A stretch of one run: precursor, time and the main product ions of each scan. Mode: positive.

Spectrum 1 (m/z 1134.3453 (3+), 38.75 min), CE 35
peakList = [(797.2487,999),(825.8136,507),(753.7631,486),(988.4009,387),(1023.9142,351),(798.0232,326),(931.7831,270),(1807.4050,254),(1080.4165,250),(1081.4088,248),(1749.5012,245),(826.7887,237),(932.7484,221),(875.9568,215),(1806.5865,214),(989.5001,213),(1750.4730,195),(1240.3044,195),(1650.5314,180),(1353.3771,180),(1425.3600,176),(1651.5411,174)]

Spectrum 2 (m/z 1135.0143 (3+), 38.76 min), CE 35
peakList = [(797.3127,999),(825.8120,480),(932.2111,460),(798.1630,404),(753.7922,379),(1023.9175,359),(826.7220,342),(1807.3967,336),(1081.0627,331),(988.2920,308),(1024.7240,273),(1080.4514,272),(1749.5369,262),(1750.5714,247),(989.0653,235),(1806.4100,221),(1650.3312,216),(1240.4846,210),(1354.3273,206),(1116.7207,188),(1424.3584,185),(1751.5656,179)]

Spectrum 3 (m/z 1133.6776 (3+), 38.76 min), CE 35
peakList = [(1402.3263,999),(565.3036,359),(407.0020,348),(1115.0415,319),(618.2548,269),(1033.4421,189),(1007.4993,176),(697.3756,150),(970.2621,145),(772.9462,137),(1228.9142,119)]

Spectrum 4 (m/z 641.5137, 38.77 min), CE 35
peakList = [(623.4022,999),(549.4369,537),(287.2655,111),(337.3272,110),(531.5070,110),(567.5075,108),(339.3401,67),(557.4385,54),(361.3262,49),(605.5151,44),(285.2825,43),(543.3839,41),(489.3867,39),(529.3303,39),(475.4290,37),(503.4960,34),(419.3504,33),(491.4994,33),(359.3780,29),(473.2451,29),(449.3892,28),(477.2693,27)]

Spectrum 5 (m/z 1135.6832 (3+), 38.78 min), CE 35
peakList = [(798.2850,999),(797.2581,435),(1025.3943,431),(1081.4413,420),(826.7098,403),(989.8940,275),(754.7751,272),(753.7790,263),(1807.3224,237),(1808.5642,237),(1173.4218,232),(933.2489,231),(827.6044,220),(1082.2460,214),(799.1137,207),(1751.4597,192),(825.8022,186),(1355.2573,186),(989.1387,178),(1652.5836,171),(932.2328,170),(1024.4370,164)]

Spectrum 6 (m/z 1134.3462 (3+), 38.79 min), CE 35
peakList = [(797.2216,999),(825.8132,470),(798.1616,459),(753.7587,418),(931.8131,406),(1023.8658,374),(988.2897,351),(1080.9874,306),(989.0988,287),(1650.6537,271),(1424.3634,255),(1172.8866,255),(1024.9390,233),(826.7190,229),(1750.5194,212),(875.9598,206),(1749.6432,197),(1240.3372,192),(1807.2574,191),(1080.1248,191),(1806.4613,190),(932.7505,175)]

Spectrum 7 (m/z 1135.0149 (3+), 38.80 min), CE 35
peakList = [(797.2684,999),(798.1279,669),(825.8075,634),(753.7751,563),(988.9648,518),(1024.3644,495),(1080.5815,481),(826.6644,462),(931.7166,366),(1750.5939,366),(1749.5209,344),(932.7450,328),(1081.4226,324),(1807.5233,320),(1806.5295,278),(1425.5194,277),(876.0256,274),(1650.3759,274),(754.5568,257),(1116.3694,249),(1173.4160,227),(1240.3029,223)]

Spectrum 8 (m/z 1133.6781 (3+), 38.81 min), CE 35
peakList = [(833.4291,999),(631.1539,870),(1806.8611,791),(1650.8407,714),(1079.4536,678),(825.4023,566),(1023.6931,510),(1083.3662,492),(931.7172,475),(922.6862,473),(1353.3555,466),(1806.1097,426),(335.3688,312),(796.9505,283),(853.6721,215),(1169.3301,148),(869.7858,146)]

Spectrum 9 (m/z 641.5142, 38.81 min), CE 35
peakList = [(623.4769,999),(549.5057,420),(337.2878,144),(567.4220,134),(531.4310,114),(287.3294,99),(557.5184,70),(285.2700,62),(339.3760,56),(269.3006,50),(543.4545,49),(605.4212,47),(361.3957,45),(475.3427,43),(489.3893,42),(529.5179,41),(451.3868,36),(503.2933,34),(515.4982,33),(267.2790,32),(477.4038,31),(571.4894,30)]

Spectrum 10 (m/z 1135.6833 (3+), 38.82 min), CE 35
peakList = [(798.2983,999),(827.1870,592),(989.3342,379),(932.5367,343),(1025.4695,342),(1082.1603,341),(990.2471,322),(1426.3553,299),(797.3693,297),(1809.3951,276),(754.6072,242),(799.1368,240),(826.3269,225),(1353.3644,203),(1750.4705,200),(1330.3711,200),(1808.4045,193),(1807.3524,192),(1081.4043,190),(1751.5876,190),(1294.8701,182),(1537.3655,174)]

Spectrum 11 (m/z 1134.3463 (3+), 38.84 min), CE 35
peakList = [(797.9469,999),(796.9465,609),(825.8472,522),(753.7518,448),(988.2938,354),(1024.6854,346),(932.2640,310),(989.3307,305),(1080.7687,286),(1023.7146,280),(1806.3636,268),(1424.2897,238),(1240.3115,228),(1749.4620,226),(1651.5685,225),(1750.4568,222),(1807.6356,217),(1353.2195,212),(826.7009,207),(1650.3944,203),(875.3804,183),(1425.5018,170)]

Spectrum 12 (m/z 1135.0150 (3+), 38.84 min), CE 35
peakList = [(797.2717,999),(825.8713,567),(798.0859,487),(988.8662,464),(932.2189,412),(753.7555,399),(1750.7511,357),(1749.5677,353),(1023.8752,340),(1806.5988,326),(1807.6628,315),(1081.4343,308),(1080.7189,306),(1024.8315,302),(875.3984,298),(826.6962,260),(1651.5220,255),(1424.2628,225),(1425.3319,219),(754.5951,218),(1056.4526,205),(817.3840,198)]

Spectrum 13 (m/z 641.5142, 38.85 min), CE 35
peakList = [(623.4510,999),(549.4657,387),(567.5030,106),(287.2949,97),(531.4373,89),(285.2701,67),(557.4678,60),(605.5214,52),(529.3786,47),(543.3705,47),(339.3276,46),(269.2723,46),(489.3843,39),(475.3737,37),(361.3441,36),(359.3493,31),(445.4158,30),(503.4117,29),(473.5323,29),(433.2219,26),(613.4678,26),(267.2947,26)]

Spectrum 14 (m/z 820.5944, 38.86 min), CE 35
peakList = [(641.4163,999),(337.2712,449),(623.5530,139),(802.1277,124),(785.3024,98),(784.6622,91),(803.2262,85),(361.2676,66),(642.0445,52),(761.8547,43),(773.5330,40),(776.5012,39),(788.3401,34),(605.2490,33),(679.1626,33),(502.7555,30),(761.0406,28),(422.4039,28),(606.5075,27),(549.7972,27),(646.5053,27),(325.3180,26)]

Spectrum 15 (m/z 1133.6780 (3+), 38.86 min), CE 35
peakList = [(825.4860,999),(988.0076,827),(1424.2990,773),(1023.5083,598),(797.1315,587),(1080.3392,578),(1384.7823,551),(1893.6552,531),(1052.6682,490),(931.7946,475),(1806.0920,458),(1353.2657,423),(753.4650,409),(1749.2494,407),(1536.8854,382),(1056.4611,337),(1650.8815,332),(1357.2887,330),(1292.7550,308),(856.8729,288),(1650.2603,281),(1376.6965,253)]

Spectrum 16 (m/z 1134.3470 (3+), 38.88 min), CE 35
peakList = [(797.2891,999),(825.7725,482),(798.2264,460),(988.3177,454),(931.8093,341),(754.2235,294),(826.7626,260),(1750.7272,245),(753.4832,243),(1424.4026,241),(1749.6428,233),(1080.7039,225),(1806.7640,223),(1025.0181,210),(1081.4635,204),(1240.2041,202),(989.2769,201),(1650.3702,201),(1024.2361,201),(875.2748,199),(1023.6342,192),(1353.1703,192)]

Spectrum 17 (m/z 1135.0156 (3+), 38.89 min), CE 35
peakList = [(797.3417,999),(988.8795,588),(1024.3364,533),(825.9154,473),(798.1765,443),(1080.6691,397),(1749.8567,397),(754.2593,389),(1807.3368,303),(932.7054,267),(826.7205,233),(1651.5758,232),(1806.3127,223),(1354.3055,215),(1424.2526,214),(1173.4379,206),(931.9510,203),(1751.5741,191),(1116.5315,188),(1240.3375,184),(817.2711,184),(1425.3126,184)]

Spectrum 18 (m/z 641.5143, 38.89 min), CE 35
peakList = [(623.4657,999),(549.4191,456),(337.3162,122),(531.4266,105),(287.2890,101),(567.5706,93),(605.5220,73),(557.4893,68),(529.4747,61),(339.3648,55),(285.3353,54),(543.5422,52),(269.2194,44),(361.3439,42),(503.4617,41),(489.4315,39),(445.2880,32),(491.4878,32),(475.3890,32),(463.3579,31),(419.4039,30),(585.3734,29)]

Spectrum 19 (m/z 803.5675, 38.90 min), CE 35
peakList = [(641.5087,999),(785.1077,527),(767.4400,264),(749.4766,191),(725.4424,114),(337.3672,99),(785.7526,90),(623.4899,77),(487.2263,77),(662.5677,68),(499.1932,68),(549.6363,57),(371.1562,56),(683.6910,53),(760.1151,52),(722.1802,51),(693.2767,46),(434.5084,41),(707.5955,35),(665.4673,35),(731.4596,34),(521.6047,34)]

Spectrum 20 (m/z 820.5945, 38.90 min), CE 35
peakList = [(641.5092,999),(337.2286,727),(802.3097,330),(784.5166,168),(623.4118,105),(785.3578,99),(803.1888,68),(745.9039,67),(571.4481,67),(647.6833,67),(682.6263,66),(774.2289,63),(749.5241,59),(361.2672,53),(722.7730,52),(529.6284,52),(605.3636,45),(640.9023,43),(594.0783,42),(679.4413,41),(519.6158,37),(596.3881,37)]

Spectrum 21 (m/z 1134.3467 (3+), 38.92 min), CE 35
peakList = [(797.2959,999),(825.8020,414),(753.7021,377),(988.9166,349),(931.7933,319),(1080.4557,317),(1807.3739,280),(1750.5023,275),(826.7114,273),(1806.4462,244),(932.7361,237),(1023.7512,234),(1081.3878,219),(798.0601,214),(1240.3574,210),(1424.4515,208),(1353.3512,191),(875.3033,182),(1024.4932,182),(1651.4335,180),(754.6471,173),(1650.4022,171)]

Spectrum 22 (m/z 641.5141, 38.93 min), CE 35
peakList = [(623.4543,999),(549.4498,426),(337.2620,132),(567.5601,112),(531.5364,105),(287.3074,90),(557.4621,75),(605.4708,61),(339.3631,56),(361.3094,49),(285.2242,45),(529.4083,44),(269.2961,42),(543.3951,38),(489.3708,33),(503.5184,32),(511.4451,32),(359.3701,29),(475.5050,29),(445.4205,29),(491.3536,28),(515.4557,27)]

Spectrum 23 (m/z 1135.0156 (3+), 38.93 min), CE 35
peakList = [(797.2624,999),(798.2775,493),(825.7772,410),(1024.1541,385),(1080.6552,351),(1807.3505,335),(988.3821,334),(989.1567,316),(826.7206,289),(1750.5421,275),(754.0739,269),(931.8743,260),(1353.2382,245),(932.7161,235),(1749.4656,228),(1808.4772,221),(1651.5443,217),(1240.2773,200),(1024.9281,195),(1424.4534,191),(1751.6897,187),(1650.4427,185)]

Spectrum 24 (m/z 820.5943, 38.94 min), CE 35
peakList = [(641.4494,999),(337.2691,463),(802.3962,245),(785.4698,123),(623.2590,85),(784.8292,83),(803.3250,74),(361.4412,68),(788.2583,65),(587.0011,48),(549.3790,45),(339.4082,43),(287.1714,31),(773.3171,31),(679.5298,28),(800.2381,28),(613.5501,26),(623.8640,24),(449.4710,24),(543.5831,24),(658.2267,23),(605.5535,22)]

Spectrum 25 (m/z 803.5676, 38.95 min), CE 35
peakList = [(641.5061,999),(785.4246,689),(749.4868,282),(767.4941,273),(662.6159,99),(639.4011,98),(759.4354,96),(337.1812,96),(705.5591,91),(760.4310,91),(743.3209,87),(725.5400,86),(680.7773,73),(653.7661,69),(707.6441,69),(389.1941,68),(317.3826,64),(711.3473,63),(784.8095,58),(724.8771,55),(635.3256,53),(659.0720,51)]

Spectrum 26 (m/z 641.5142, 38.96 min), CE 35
peakList = [(623.5327,999),(549.4572,408),(624.4736,270),(337.2980,173),(550.4894,164),(287.2371,137),(622.7398,135),(567.4467,110),(531.4771,102),(285.2999,71),(557.5192,67),(568.4785,59),(339.3932,56),(361.3640,50),(543.3655,49),(459.3113,46),(475.4682,45),(477.3790,45),(529.4444,44),(605.6036,43),(621.2587,43),(503.4095,43)]

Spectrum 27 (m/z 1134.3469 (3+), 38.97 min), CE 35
peakList = [(797.1964,999),(825.7836,513),(988.4219,483),(1023.9652,470),(753.7592,448),(1080.7247,388),(1806.4762,333),(931.7456,314),(1424.3766,267),(1750.4724,267),(1650.3483,265),(1807.5272,259),(1172.4310,219),(1749.4783,214),(1537.2540,201),(1893.8538,192),(1240.1626,190),(816.7286,179),(875.3074,179),(1115.9600,164),(1651.4967,155),(1353.3553,141)]

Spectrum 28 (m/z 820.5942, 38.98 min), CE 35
peakList = [(641.4367,999),(337.3516,614),(623.4842,192),(802.2225,144),(785.0510,117),(287.2068,86),(803.2868,82),(736.5861,68),(549.6066,55),(788.4963,47),(339.2627,46),(361.3690,36),(739.4053,35),(783.9180,32),(782.2134,32),(706.4979,32),(637.8814,31),(658.3487,31),(499.1172,30),(326.8969,28),(628.6602,27),(744.4471,24)]

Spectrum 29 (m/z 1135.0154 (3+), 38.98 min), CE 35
peakList = [(797.8470,999),(825.8569,417),(796.9875,386),(753.7786,359),(1807.4415,331),(988.4287,296),(1023.8936,282),(1081.3354,282),(989.3744,281),(1080.4843,257),(1024.5485,230),(1749.4313,226),(826.7399,224),(1750.5569,222),(1651.4066,212),(1240.2886,204),(1806.3094,203),(932.5145,201),(1173.3320,187),(931.8081,186),(1424.3662,176),(1425.4398,175)]

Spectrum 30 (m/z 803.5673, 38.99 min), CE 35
peakList = [(641.6530,999),(785.3380,963),(767.4763,453),(749.3635,355),(662.8083,198),(337.1988,147),(784.5241,146),(639.5024,142),(705.6421,116),(725.3262,98),(371.3572,80),(665.6750,77),(785.9984,75),(683.5705,74),(517.4104,66),(505.0009,66),(471.2188,61),(577.1109,60),(731.7419,60),(620.2046,59),(637.6281,52),(721.1341,51)]

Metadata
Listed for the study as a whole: Physcomitrium patens, blank sample
Instrument: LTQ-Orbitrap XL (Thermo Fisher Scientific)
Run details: treatment: 18O treatment; tissue: gametophore; strain: Gransden
Dataset: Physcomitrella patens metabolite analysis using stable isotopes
